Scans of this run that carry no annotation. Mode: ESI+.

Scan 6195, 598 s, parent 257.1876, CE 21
m/z & Int. \\
257.188 & 1.000 \\
195.013 & 0.026 \\
196.005 & 0.018 \\
80.942 & 0.011 \\
82.007 & 0.011 \\
91.006 & 0.011 \\

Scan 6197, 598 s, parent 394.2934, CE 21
m/z & Int. \\
394.299 & 1.000 \\
209.117 & 0.964 \\
150.027 & 0.792 \\
149.023 & 0.627 \\
151.028 & 0.619 \\
321.672 & 0.513 \\
152.031 & 0.434 \\

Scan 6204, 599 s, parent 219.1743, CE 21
m/z & Int. \\
219.174 & 1.000 \\
177.091 & 0.022 \\
207.791 & 0.018 \\

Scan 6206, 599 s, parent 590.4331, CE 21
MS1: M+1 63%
m/z & Int. \\
102.128 & 1.000 \\
590.431 & 0.485 \\
371.878 & 0.183 \\
159.971 & 0.174 \\
223.264 & 0.165 \\

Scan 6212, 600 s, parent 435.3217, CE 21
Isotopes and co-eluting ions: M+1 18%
m/z & Int. \\
435.325 & 1.000 \\
162.161 & 0.320 \\
303.279 & 0.317 \\
100.068 & 0.298 \\
365.998 & 0.282 \\
378.407 & 0.282 \\
63.026 & 0.270 \\

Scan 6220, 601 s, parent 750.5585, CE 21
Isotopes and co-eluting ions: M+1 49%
m/z & Int. \\
88.112 & 1.000 \\
750.558 & 0.582 \\
663.452 & 0.021 \\

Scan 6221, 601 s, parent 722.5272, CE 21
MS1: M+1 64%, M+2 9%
m/z & Int. \\
722.526 & 1.000 \\
663.453 & 0.338 \\
607.390 & 0.314 \\
551.328 & 0.231 \\
495.264 & 0.081 \\
687.627 & 0.071 \\
423.384 & 0.023 \\
216.082 & 0.022 \\
81.871 & 0.021 \\
140.890 & 0.021 \\
379.787 & 0.020 \\
251.997 & 0.018 \\
215.865 & 0.017 \\
279.814 & 0.017 \\

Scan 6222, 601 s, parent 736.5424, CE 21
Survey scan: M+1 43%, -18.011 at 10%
m/z & Int. \\
736.542 & 1.000 \\
663.453 & 0.124 \\
607.390 & 0.124 \\
551.326 & 0.111 \\
495.269 & 0.031 \\
333.267 & 0.028 \\
725.611 & 0.026 \\
571.499 & 0.026 \\
344.034 & 0.024 \\
184.778 & 0.024 \\
603.454 & 0.024 \\
396.947 & 0.023 \\
178.059 & 0.023 \\

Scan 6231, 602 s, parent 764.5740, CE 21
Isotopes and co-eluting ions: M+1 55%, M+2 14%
m/z & Int. \\
102.128 & 1.000 \\
764.574 & 0.384 \\

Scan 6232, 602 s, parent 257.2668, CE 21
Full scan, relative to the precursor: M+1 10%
m/z & Int. \\
257.267 & 1.000 \\
195.012 & 0.019 \\
196.005 & 0.012 \\
55.054 & 0.010 \\
121.980 & 0.010 \\
109.922 & 0.010 \\
136.818 & 0.009 \\
207.078 & 0.008 \\

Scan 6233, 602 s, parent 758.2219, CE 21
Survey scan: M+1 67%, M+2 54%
m/z & Int. \\
758.221 & 1.000 \\
299.061 & 0.297 \\
184.073 & 0.197 \\
359.029 & 0.171 \\
355.071 & 0.160 \\
429.089 & 0.155 \\
415.036 & 0.138 \\
503.109 & 0.133 \\
281.051 & 0.128 \\
239.095 & 0.072 \\
221.085 & 0.069 \\
225.043 & 0.063 \\
341.018 & 0.051 \\
149.045 & 0.045 \\

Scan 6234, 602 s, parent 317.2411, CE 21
m/z & Int. \\
102.128 & 1.000 \\
215.880 & 0.118 \\
71.066 & 0.113 \\
59.895 & 0.111 \\

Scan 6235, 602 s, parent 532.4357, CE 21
m/z & Int. \\
142.122 & 1.000 \\
518.453 & 0.328 \\
103.865 & 0.288 \\
59.913 & 0.288 \\
479.103 & 0.281 \\
262.086 & 0.278 \\

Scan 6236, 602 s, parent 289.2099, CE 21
m/z & Int. \\
88.112 & 1.000 \\
75.014 & 0.183 \\
97.896 & 0.176 \\
275.747 & 0.173 \\
251.982 & 0.160 \\

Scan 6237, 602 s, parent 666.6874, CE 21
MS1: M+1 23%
m/z & Int. \\
102.128 & 1.000 \\
566.571 & 0.212 \\
643.585 & 0.164 \\
103.131 & 0.146 \\
600.847 & 0.131 \\
153.004 & 0.129 \\
89.054 & 0.125 \\
144.003 & 0.117 \\
337.690 & 0.106 \\

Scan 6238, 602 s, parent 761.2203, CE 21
m/z & Int. \\
184.073 & 1.000 \\
761.219 & 0.210 \\
185.077 & 0.028 \\
299.063 & 0.022 \\
283.048 & 0.020 \\

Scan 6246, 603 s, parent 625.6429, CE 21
m/z & Int. \\
625.635 & 1.000 \\
88.112 & 0.910 \\
513.257 & 0.611 \\
569.319 & 0.355 \\
566.573 & 0.312 \\
391.305 & 0.245 \\
153.003 & 0.208 \\
419.316 & 0.191 \\
249.745 & 0.190 \\
323.330 & 0.188 \\
204.262 & 0.181 \\
465.179 & 0.181 \\
89.116 & 0.179 \\
150.139 & 0.174 \\

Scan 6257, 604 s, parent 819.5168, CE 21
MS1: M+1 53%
m/z & Int. \\
184.073 & 1.000 \\
156.174 & 0.894 \\
546.594 & 0.837 \\
358.281 & 0.837 \\
646.983 & 0.833 \\
677.309 & 0.827 \\
440.277 & 0.755 \\
296.022 & 0.742 \\
179.199 & 0.726 \\
165.907 & 0.722 \\
265.770 & 0.704 \\

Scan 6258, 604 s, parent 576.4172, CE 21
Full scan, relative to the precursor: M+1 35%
m/z & Int. \\
88.112 & 1.000 \\
102.128 & 0.645 \\
576.416 & 0.462 \\
381.884 & 0.152 \\

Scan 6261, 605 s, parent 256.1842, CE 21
m/z & Int. \\
256.184 & 1.000 \\
194.009 & 0.059 \\
88.076 & 0.009 \\

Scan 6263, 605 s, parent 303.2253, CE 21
m/z & Int. \\
102.128 & 1.000 \\
61.941 & 0.094 \\
54.969 & 0.092 \\
66.923 & 0.090 \\

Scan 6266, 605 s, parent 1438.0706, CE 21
m/z & Int. \\
1405.103 & 1.000 \\
326.825 & 0.896 \\
549.134 & 0.785 \\
724.572 & 0.762 \\
512.265 & 0.758 \\
600.141 & 0.697 \\
866.778 & 0.672 \\
200.099 & 0.668 \\
372.301 & 0.630 \\

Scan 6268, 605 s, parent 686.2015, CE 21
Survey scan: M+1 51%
m/z & Int. \\
686.202 & 1.000 \\
359.030 & 0.179 \\
431.087 & 0.141 \\
341.018 & 0.110 \\
357.070 & 0.107 \\
429.088 & 0.094 \\
361.026 & 0.085 \\
355.069 & 0.079 \\
360.030 & 0.076 \\
324.669 & 0.074 \\
73.047 & 0.067 \\
96.882 & 0.066 \\
90.085 & 0.061 \\
475.361 & 0.060 \\

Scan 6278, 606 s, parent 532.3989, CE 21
m/z & Int. \\
142.123 & 1.000 \\
316.924 & 0.314 \\
455.870 & 0.283 \\
391.031 & 0.280 \\
98.928 & 0.271 \\
59.088 & 0.262 \\
353.356 & 0.260 \\
253.236 & 0.240 \\

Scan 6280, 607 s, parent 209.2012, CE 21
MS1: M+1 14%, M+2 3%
m/z & Int. \\
209.201 & 1.000 \\
149.023 & 0.047 \\
167.034 & 0.007 \\

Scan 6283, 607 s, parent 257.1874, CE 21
m/z & Int. \\
257.188 & 1.000 \\
195.013 & 0.029 \\
196.005 & 0.017 \\
249.260 & 0.013 \\
253.088 & 0.012 \\

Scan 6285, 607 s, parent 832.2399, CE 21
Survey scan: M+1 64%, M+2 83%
m/z & Int. \\
832.240 & 1.000 \\
184.073 & 0.665 \\
355.070 & 0.481 \\
299.061 & 0.187 \\
221.084 & 0.139 \\
239.095 & 0.133 \\
281.050 & 0.132 \\
168.175 & 0.106 \\
415.036 & 0.094 \\
429.089 & 0.093 \\
359.028 & 0.085 \\
496.346 & 0.061 \\
170.189 & 0.061 \\
143.904 & 0.058 \\

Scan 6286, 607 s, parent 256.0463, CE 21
m/z & Int. \\
256.046 & 1.000 \\
194.009 & 0.681 \\
88.076 & 0.077 \\

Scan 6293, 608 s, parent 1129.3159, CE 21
m/z & Int. \\
355.070 & 1.000 \\
221.084 & 0.533 \\
359.028 & 0.473 \\
299.062 & 0.435 \\
429.089 & 0.399 \\
356.071 & 0.349 \\
225.043 & 0.341 \\
281.051 & 0.316 \\
357.070 & 0.301 \\
239.095 & 0.294 \\
149.045 & 0.248 \\
430.088 & 0.196 \\
341.018 & 0.186 \\
431.088 & 0.159 \\

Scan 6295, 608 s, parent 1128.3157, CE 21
m/z & Int. \\
1128.315 & 1.000 \\
355.070 & 0.360 \\
221.084 & 0.178 \\
429.088 & 0.173 \\
299.062 & 0.140 \\
359.028 & 0.130 \\
341.017 & 0.100 \\
239.095 & 0.095 \\
225.043 & 0.082 \\
415.037 & 0.077 \\
281.051 & 0.075 \\
149.045 & 0.060 \\
503.106 & 0.038 \\
295.103 & 0.031 \\

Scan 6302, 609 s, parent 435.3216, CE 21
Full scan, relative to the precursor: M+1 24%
m/z & Int. \\
435.326 & 1.000 \\
58.719 & 0.265 \\
94.610 & 0.265 \\
345.608 & 0.261 \\
73.955 & 0.250 \\
292.575 & 0.244 \\
205.519 & 0.241 \\
78.194 & 0.237 \\

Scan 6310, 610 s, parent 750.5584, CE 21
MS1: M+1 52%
m/z & Int. \\
88.112 & 1.000 \\
750.558 & 0.595 \\

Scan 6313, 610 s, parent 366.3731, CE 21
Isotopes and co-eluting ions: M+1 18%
m/z & Int. \\
366.373 & 1.000 \\
284.294 & 0.092 \\

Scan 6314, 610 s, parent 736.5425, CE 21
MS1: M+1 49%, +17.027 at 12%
m/z & Int. \\
736.541 & 1.000 \\
663.457 & 0.116 \\
607.389 & 0.097 \\
551.327 & 0.077 \\
202.090 & 0.042 \\
495.264 & 0.041 \\
360.810 & 0.028 \\
489.151 & 0.028 \\
729.618 & 0.025 \\
132.827 & 0.025 \\
411.258 & 0.025 \\
391.901 & 0.024 \\
364.758 & 0.023 \\
207.820 & 0.022 \\

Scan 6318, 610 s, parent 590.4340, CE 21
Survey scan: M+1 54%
m/z & Int. \\
102.128 & 1.000 \\
590.430 & 0.387 \\
202.090 & 0.309 \\
461.848 & 0.203 \\
397.862 & 0.197 \\
463.683 & 0.183 \\
66.037 & 0.174 \\
248.113 & 0.157 \\
155.146 & 0.156 \\
119.115 & 0.151 \\
111.113 & 0.150 \\

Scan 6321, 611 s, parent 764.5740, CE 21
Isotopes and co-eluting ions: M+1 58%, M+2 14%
m/z & Int. \\
102.128 & 1.000 \\
764.574 & 0.372 \\

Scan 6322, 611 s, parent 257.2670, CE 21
m/z & Int. \\
257.267 & 1.000 \\
195.012 & 0.022 \\
196.006 & 0.010 \\
135.885 & 0.008 \\
52.902 & 0.008 \\
56.904 & 0.008 \\
231.995 & 0.007 \\
75.031 & 0.007 \\

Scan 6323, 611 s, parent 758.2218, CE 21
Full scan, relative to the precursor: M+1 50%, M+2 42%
m/z & Int. \\
758.222 & 1.000 \\
299.062 & 0.366 \\
184.073 & 0.178 \\
281.051 & 0.165 \\
359.028 & 0.163 \\
415.037 & 0.156 \\
355.071 & 0.140 \\
429.089 & 0.135 \\
203.085 & 0.130 \\
503.107 & 0.122 \\
341.018 & 0.107 \\
149.045 & 0.080 \\
239.095 & 0.079 \\
221.084 & 0.075 \\

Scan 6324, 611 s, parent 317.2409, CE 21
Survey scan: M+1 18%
m/z & Int. \\
102.128 & 1.000 \\
95.126 & 0.134 \\
127.977 & 0.123 \\
67.008 & 0.122 \\
88.865 & 0.121 \\
154.079 & 0.119 \\

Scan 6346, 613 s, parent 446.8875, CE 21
m/z & Int. \\
174.938 & 1.000 \\
149.023 & 0.885 \\
157.027 & 0.384 \\
167.034 & 0.380 \\
85.101 & 0.375 \\
333.797 & 0.365 \\
61.987 & 0.344 \\
57.901 & 0.334 \\

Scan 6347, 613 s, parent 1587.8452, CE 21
m/z & Int. \\
202.090 & 1.000 \\
625.133 & 0.840 \\
750.277 & 0.832 \\
215.843 & 0.740 \\
1035.511 & 0.720 \\
312.450 & 0.676 \\
679.888 & 0.664 \\
868.328 & 0.617 \\
646.577 & 0.607 \\
267.463 & 0.604 \\
250.960 & 0.588 \\

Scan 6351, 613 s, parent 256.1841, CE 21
m/z & Int. \\
256.184 & 1.000 \\
194.009 & 0.053 \\
125.107 & 0.008 \\
88.076 & 0.007 \\

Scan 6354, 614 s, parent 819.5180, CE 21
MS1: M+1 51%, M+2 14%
m/z & Int. \\
199.891 & 1.000 \\
184.073 & 0.942 \\
625.111 & 0.884 \\
121.011 & 0.841 \\
665.836 & 0.821 \\
235.189 & 0.802 \\
515.598 & 0.794 \\
321.378 & 0.794 \\
96.922 & 0.777 \\
528.594 & 0.770 \\
196.830 & 0.747 \\
342.083 & 0.722 \\

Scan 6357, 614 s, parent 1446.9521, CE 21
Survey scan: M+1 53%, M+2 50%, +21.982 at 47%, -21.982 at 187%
m/z & Int. \\
871.449 & 1.000 \\
872.447 & 0.996 \\
575.502 & 0.936 \\
1446.941 & 0.821 \\
873.461 & 0.559 \\
674.907 & 0.515 \\
278.941 & 0.463 \\
963.930 & 0.462 \\
1209.708 & 0.395 \\
997.547 & 0.390 \\
1070.005 & 0.383 \\
1123.861 & 0.374 \\
266.889 & 0.324 \\
280.833 & 0.321 \\

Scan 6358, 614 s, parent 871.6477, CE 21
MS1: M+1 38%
m/z & Int. \\
209.201 & 1.000 \\
184.074 & 0.331 \\
203.085 & 0.328 \\
209.968 & 0.083 \\
161.146 & 0.077 \\
593.114 & 0.076 \\

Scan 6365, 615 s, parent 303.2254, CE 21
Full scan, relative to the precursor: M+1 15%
m/z & Int. \\
102.128 & 1.000 \\
199.007 & 0.086 \\
153.136 & 0.072 \\

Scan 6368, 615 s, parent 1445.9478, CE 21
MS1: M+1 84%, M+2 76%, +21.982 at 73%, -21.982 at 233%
m/z & Int. \\
278.940 & 1.000 \\
871.445 & 0.928 \\
872.451 & 0.904 \\
575.500 & 0.842 \\
1445.942 & 0.722 \\
576.502 & 0.657 \\
854.434 & 0.587 \\
853.437 & 0.563 \\
296.951 & 0.542 \\
1330.641 & 0.316 \\
625.248 & 0.273 \\
736.379 & 0.269 \\
690.156 & 0.257 \\
524.552 & 0.257 \\

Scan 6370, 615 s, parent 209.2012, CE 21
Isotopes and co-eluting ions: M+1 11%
m/z & Int. \\
209.201 & 1.000 \\
149.023 & 0.042 \\
167.034 & 0.008 \\

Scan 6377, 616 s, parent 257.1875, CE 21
m/z & Int. \\
257.188 & 1.000 \\
195.013 & 0.022 \\
88.112 & 0.014 \\
196.005 & 0.014 \\
69.054 & 0.012 \\
131.929 & 0.012 \\
63.890 & 0.011 \\

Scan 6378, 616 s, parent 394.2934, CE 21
m/z & Int. \\
151.028 & 1.000 \\
209.117 & 0.896 \\
150.027 & 0.846 \\
149.023 & 0.575 \\
233.230 & 0.495 \\
329.159 & 0.477 \\
101.002 & 0.449 \\

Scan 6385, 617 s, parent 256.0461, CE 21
m/z & Int. \\
256.046 & 1.000 \\
194.009 & 0.631 \\
88.076 & 0.079 \\

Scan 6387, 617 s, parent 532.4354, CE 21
m/z & Int. \\
142.123 & 1.000 \\
447.275 & 0.342 \\
116.958 & 0.315 \\
266.131 & 0.312 \\
289.882 & 0.295 \\
369.300 & 0.286 \\
293.163 & 0.286 \\

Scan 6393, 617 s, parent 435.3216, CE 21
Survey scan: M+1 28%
m/z & Int. \\
435.326 & 1.000 \\
300.133 & 0.289 \\
107.021 & 0.286 \\
356.169 & 0.275 \\
219.175 & 0.254 \\
377.006 & 0.248 \\
213.179 & 0.236 \\
293.117 & 0.232 \\
117.140 & 0.231 \\
282.066 & 0.231 \\

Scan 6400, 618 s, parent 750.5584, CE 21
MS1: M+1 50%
m/z & Int. \\
88.112 & 1.000 \\
750.558 & 0.621 \\

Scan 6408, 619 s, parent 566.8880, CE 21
m/z & Int. \\
311.314 & 1.000 \\
328.341 & 0.780 \\
310.311 & 0.769 \\
282.279 & 0.729 \\
327.337 & 0.727 \\
299.305 & 0.714 \\
283.282 & 0.670 \\
158.964 & 0.660 \\
281.295 & 0.571 \\
282.298 & 0.525 \\
310.331 & 0.451 \\
300.310 & 0.446 \\
430.914 & 0.382 \\
152.965 & 0.284 \\

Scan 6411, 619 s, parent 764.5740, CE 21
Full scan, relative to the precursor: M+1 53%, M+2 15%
m/z & Int. \\
102.128 & 1.000 \\
764.574 & 0.387 \\

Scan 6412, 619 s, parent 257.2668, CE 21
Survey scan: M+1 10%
m/z & Int. \\
257.267 & 1.000 \\
195.013 & 0.025 \\
196.005 & 0.010 \\
223.771 & 0.009 \\
89.046 & 0.008 \\
75.993 & 0.007 \\

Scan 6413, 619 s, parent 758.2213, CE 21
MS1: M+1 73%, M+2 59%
m/z & Int. \\
758.222 & 1.000 \\
299.062 & 0.293 \\
184.073 & 0.207 \\
429.089 & 0.188 \\
281.052 & 0.167 \\
503.108 & 0.140 \\
359.028 & 0.120 \\
415.037 & 0.119 \\
355.070 & 0.110 \\
149.045 & 0.102 \\
221.085 & 0.070 \\
264.269 & 0.052 \\
341.017 & 0.050 \\
239.095 & 0.037 \\

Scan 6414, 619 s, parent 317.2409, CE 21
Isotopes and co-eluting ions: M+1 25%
m/z & Int. \\
102.128 & 1.000 \\
97.865 & 0.091 \\

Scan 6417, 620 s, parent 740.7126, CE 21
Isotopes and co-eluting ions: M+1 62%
m/z & Int. \\
740.712 & 1.000 \\
155.173 & 0.741 \\
299.286 & 0.726 \\
494.452 & 0.713 \\
241.091 & 0.664 \\
670.838 & 0.660 \\
184.034 & 0.620 \\

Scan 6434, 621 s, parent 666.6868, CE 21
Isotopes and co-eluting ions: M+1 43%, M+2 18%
m/z & Int. \\
102.128 & 1.000 \\
666.688 & 0.201 \\
565.564 & 0.119 \\
554.336 & 0.080 \\
404.090 & 0.062 \\
409.933 & 0.060 \\
410.039 & 0.059 \\
464.469 & 0.059 \\
642.917 & 0.058 \\
146.854 & 0.058 \\
104.857 & 0.056 \\
204.146 & 0.054 \\

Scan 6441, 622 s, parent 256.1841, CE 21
m/z & Int. \\
256.184 & 1.000 \\
194.009 & 0.057 \\
88.076 & 0.009 \\
125.107 & 0.008 \\

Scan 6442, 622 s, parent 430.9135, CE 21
m/z & Int. \\
158.964 & 1.000 \\
430.914 & 0.147 \\
64.977 & 0.143 \\
60.081 & 0.126 \\
98.984 & 0.052 \\
81.008 & 0.036 \\
132.097 & 0.035 \\
195.040 & 0.034 \\
63.076 & 0.033 \\
89.937 & 0.030 \\

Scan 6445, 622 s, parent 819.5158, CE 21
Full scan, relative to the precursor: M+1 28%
m/z & Int. \\
156.175 & 1.000 \\
98.969 & 0.884 \\
748.017 & 0.790 \\
103.983 & 0.725 \\
140.973 & 0.695 \\

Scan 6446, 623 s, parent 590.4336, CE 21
m/z & Int. \\
102.128 & 1.000 \\
590.433 & 0.190 \\
90.004 & 0.177 \\
62.978 & 0.141 \\

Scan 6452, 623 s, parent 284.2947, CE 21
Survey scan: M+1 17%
m/z & Int. \\
284.295 & 1.000 \\
284.056 & 0.014 \\

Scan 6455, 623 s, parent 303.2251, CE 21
m/z & Int. \\
102.128 & 1.000 \\
221.138 & 0.103 \\
142.929 & 0.098 \\

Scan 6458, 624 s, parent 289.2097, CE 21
m/z & Int. \\
88.112 & 1.000 \\
234.084 & 0.205 \\
229.063 & 0.168 \\
207.232 & 0.150 \\
153.928 & 0.147 \\

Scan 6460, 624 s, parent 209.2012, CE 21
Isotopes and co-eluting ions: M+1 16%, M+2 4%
m/z & Int. \\
209.201 & 1.000 \\
149.023 & 0.043 \\
167.034 & 0.008 \\

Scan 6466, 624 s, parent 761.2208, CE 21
m/z & Int. \\
184.073 & 1.000 \\
761.221 & 0.212 \\
158.964 & 0.031 \\
185.077 & 0.027 \\
417.034 & 0.025 \\
173.796 & 0.023 \\
378.687 & 0.022 \\
79.872 & 0.021 \\

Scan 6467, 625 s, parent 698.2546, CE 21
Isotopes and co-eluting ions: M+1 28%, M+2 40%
m/z & Int. \\
698.257 & 1.000 \\
221.085 & 0.472 \\
239.095 & 0.345 \\
295.104 & 0.343 \\
369.123 & 0.323 \\
102.128 & 0.292 \\
105.035 & 0.218 \\
225.043 & 0.198 \\
403.038 & 0.183 \\
104.079 & 0.181 \\
110.971 & 0.179 \\
695.342 & 0.178 \\
156.961 & 0.177 \\
648.593 & 0.177 \\

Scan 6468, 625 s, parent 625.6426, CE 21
m/z & Int. \\
88.112 & 1.000 \\
625.638 & 0.687 \\
566.572 & 0.294 \\
569.317 & 0.223 \\
513.254 & 0.218 \\
403.745 & 0.174 \\
73.895 & 0.162 \\
111.113 & 0.161 \\
69.956 & 0.155 \\
338.769 & 0.154 \\
198.823 & 0.135 \\

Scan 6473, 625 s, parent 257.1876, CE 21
m/z & Int. \\
257.187 & 1.000 \\
195.013 & 0.042 \\
196.005 & 0.014 \\
64.904 & 0.013 \\
218.137 & 0.012 \\

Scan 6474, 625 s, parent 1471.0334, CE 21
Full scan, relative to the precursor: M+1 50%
m/z & Int. \\
601.519 & 1.000 \\
627.535 & 0.935 \\
575.502 & 0.801 \\
1454.014 & 0.489 \\
603.537 & 0.342 \\
241.872 & 0.247 \\
1272.585 & 0.219 \\
153.128 & 0.210 \\
392.985 & 0.209 \\
156.820 & 0.204 \\
828.850 & 0.203 \\
165.182 & 0.190 \\

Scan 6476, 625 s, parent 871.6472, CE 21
m/z & Int. \\
209.201 & 1.000 \\
184.073 & 0.302 \\
202.090 & 0.171 \\
429.958 & 0.115 \\
133.860 & 0.108 \\
563.294 & 0.104 \\
191.204 & 0.089 \\

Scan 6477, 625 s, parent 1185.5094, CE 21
m/z & Int. \\
996.891 & 1.000 \\
235.893 & 0.959 \\
180.915 & 0.897 \\
846.879 & 0.868 \\
277.049 & 0.866 \\
742.618 & 0.865 \\
347.655 & 0.810 \\

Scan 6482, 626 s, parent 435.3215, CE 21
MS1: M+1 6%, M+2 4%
m/z & Int. \\
435.325 & 1.000 \\
352.145 & 0.318 \\
396.678 & 0.307 \\
77.876 & 0.272 \\
150.946 & 0.266 \\

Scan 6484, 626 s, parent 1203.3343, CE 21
m/z & Int. \\
355.070 & 1.000 \\
221.084 & 0.811 \\
299.062 & 0.706 \\
429.088 & 0.681 \\
225.043 & 0.508 \\
149.045 & 0.465 \\
359.028 & 0.444 \\
281.051 & 0.415 \\
356.071 & 0.403 \\
239.096 & 0.362 \\
341.017 & 0.307 \\
430.089 & 0.287 \\
357.068 & 0.283 \\
431.086 & 0.259 \\

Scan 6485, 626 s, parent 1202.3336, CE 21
m/z & Int. \\
1202.333 & 1.000 \\
355.070 & 0.296 \\
429.088 & 0.189 \\
221.084 & 0.181 \\
299.062 & 0.161 \\
359.028 & 0.119 \\
415.038 & 0.096 \\
281.052 & 0.088 \\
225.043 & 0.088 \\
239.095 & 0.082 \\
149.045 & 0.080 \\
341.018 & 0.080 \\
503.107 & 0.059 \\
285.010 & 0.045 \\

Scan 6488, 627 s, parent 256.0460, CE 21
m/z & Int. \\
256.046 & 1.000 \\
194.009 & 0.602 \\
88.076 & 0.077 \\

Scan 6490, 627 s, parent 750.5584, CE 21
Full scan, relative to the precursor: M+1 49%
m/z & Int. \\
88.112 & 1.000 \\
750.558 & 0.556 \\

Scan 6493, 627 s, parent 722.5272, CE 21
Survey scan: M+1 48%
m/z & Int. \\
722.526 & 1.000 \\
607.391 & 0.319 \\
663.454 & 0.300 \\
551.328 & 0.203 \\
495.265 & 0.087 \\
664.455 & 0.022 \\
681.831 & 0.019 \\
100.897 & 0.018 \\
258.841 & 0.018 \\
191.965 & 0.018 \\
162.808 & 0.018 \\
331.763 & 0.018 \\
357.864 & 0.018 \\
176.155 & 0.017 \\

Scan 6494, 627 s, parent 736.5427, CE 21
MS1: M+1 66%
m/z & Int. \\
736.543 & 1.000 \\
663.454 & 0.145 \\
607.390 & 0.106 \\
551.330 & 0.102 \\
158.964 & 0.033 \\
354.688 & 0.029 \\
401.473 & 0.025 \\
352.357 & 0.024 \\

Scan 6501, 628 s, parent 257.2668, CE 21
m/z & Int. \\
257.267 & 1.000 \\
195.013 & 0.015 \\
196.005 & 0.013 \\
242.108 & 0.009 \\
50.079 & 0.009 \\
170.022 & 0.009 \\
208.974 & 0.009 \\

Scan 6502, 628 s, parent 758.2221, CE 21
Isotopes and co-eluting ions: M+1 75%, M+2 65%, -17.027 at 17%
m/z & Int. \\
758.221 & 1.000 \\
299.062 & 0.341 \\
184.073 & 0.167 \\
355.070 & 0.147 \\
415.035 & 0.145 \\
359.028 & 0.144 \\
503.108 & 0.128 \\
281.051 & 0.103 \\
341.019 & 0.101 \\
429.088 & 0.099 \\
149.045 & 0.083 \\
221.085 & 0.078 \\
239.095 & 0.048 \\
225.044 & 0.043 \\

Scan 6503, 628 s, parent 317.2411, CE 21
m/z & Int. \\
102.128 & 1.000 \\
121.940 & 0.126 \\
222.208 & 0.125 \\
175.790 & 0.116 \\
180.118 & 0.116 \\
64.020 & 0.106 \\
77.032 & 0.100 \\

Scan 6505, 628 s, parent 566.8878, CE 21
m/z & Int. \\
282.279 & 1.000 \\
328.340 & 0.914 \\
283.283 & 0.907 \\
158.964 & 0.863 \\
311.315 & 0.818 \\
310.331 & 0.759 \\
310.310 & 0.746 \\
327.338 & 0.735 \\
300.309 & 0.713 \\
299.305 & 0.651 \\
430.916 & 0.477 \\
281.294 & 0.444 \\
282.297 & 0.384 \\
161.989 & 0.364 \\

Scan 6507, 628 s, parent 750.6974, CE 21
m/z & Int. \\
88.112 & 1.000 \\

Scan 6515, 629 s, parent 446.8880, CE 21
m/z & Int. \\
203.085 & 1.000 \\
174.938 & 0.536 \\
149.023 & 0.315 \\
167.033 & 0.264 \\
325.145 & 0.198 \\
170.175 & 0.185 \\
429.996 & 0.171 \\
221.000 & 0.170 \\

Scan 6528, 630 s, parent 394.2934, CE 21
m/z & Int. \\
209.117 & 1.000 \\
394.296 & 0.919 \\
149.023 & 0.743 \\
150.027 & 0.676 \\
151.028 & 0.554 \\
111.871 & 0.487 \\
379.076 & 0.444 \\
179.091 & 0.429 \\
50.060 & 0.393 \\

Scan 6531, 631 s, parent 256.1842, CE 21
m/z & Int. \\
256.184 & 1.000 \\
194.009 & 0.060 \\
88.076 & 0.007 \\
125.107 & 0.007 \\

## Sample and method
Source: Homo sapiens; human cytomegalovirus
Acquired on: Thermo Orbitrap Exploris 240
Sample: material: cultured primary fibroblast cells; strain: primary human foreskin fibroblasts (HFF); time: 72 hours post infection; method: positive mode, reversed phase C18; treatment: HCMV infection with vehicle (water); sample source: Primary human fibroblast cells (HFF)
Project: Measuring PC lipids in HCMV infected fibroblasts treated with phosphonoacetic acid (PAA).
